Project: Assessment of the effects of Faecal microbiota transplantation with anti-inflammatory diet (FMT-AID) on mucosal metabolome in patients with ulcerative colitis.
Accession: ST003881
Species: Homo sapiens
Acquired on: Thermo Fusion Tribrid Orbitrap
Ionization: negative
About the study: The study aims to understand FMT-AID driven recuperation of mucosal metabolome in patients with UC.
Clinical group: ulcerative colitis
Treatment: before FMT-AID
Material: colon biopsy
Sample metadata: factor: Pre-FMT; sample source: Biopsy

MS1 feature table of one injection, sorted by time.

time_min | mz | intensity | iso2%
1.42 | 168.0183 | 4.6e4 | -
1.42 | 346.1263 | 4.5e4 | -
1.42 | 346.9925 | 4.4e4 | -
1.42 | 328.9380 | 4.3e4 | -
1.42 | 423.8591 | 4.0e4 | -
1.42 | 250.9732 | 3.6e4 | -
1.42 | 362.0325 | 3.5e4 | -
1.42 | 388.8929 | 3.4e4 | -
1.42 | 374.9407 | 3.0e4 | -
1.42 | 327.0106 | 2.7e4 | -
1.42 | 226.8400 | 2.7e4 | -
1.42 | 208.8670 | 2.5e4 | -
1.42 | 225.8459 | 2.4e4 | -
1.42 | 369.0367 | 2.3e4 | -
1.45 | 199.7990 | 2.1e5 | -
1.45 | 335.0502 | 9.3e4 | -
1.45 | 166.8347 | 8.1e4 | -
1.45 | 337.0199 | 6.4e4 | -
1.45 | 224.9801 | 6.3e4 | -
1.45 | 200.9332 | 6.1e4 | -
1.45 | 367.0667 | 5.1e4 | -
1.45 | 201.7964 | 4.7e4 | -
1.45 | 332.9558 | 4.3e4 | -
1.45 | 392.9979 | 4.3e4 | -
1.45 | 297.0057 | 2.4e4 | -
1.45 | 413.0343 | 2.1e4 | -
1.47 | 180.8999 | 7.9e4 | -
1.47 | 243.0281 | 7.7e4 | -
1.47 | 226.9497 | 6.0e4 | -
1.47 | 286.9714 | 5.8e4 | -
1.47 | 138.9209 | 3.8e4 | -
1.47 | 428.0389 | 3.6e4 | -
1.47 | 96.9869 | 2.5e4 | -
1.47 | 237.8476 | 2.0e4 | -
1.47 | 193.8582 | 2.0e4 | -
1.47 | 209.0668 | 1.9e4 | -
1.50 | 272.0008 | 2.7e5 | -
1.50 | 138.9333 | 1.1e5 | -
1.50 | 302.0112 | 9.3e4 | -
1.50 | 217.0137 | 8.4e4 | -
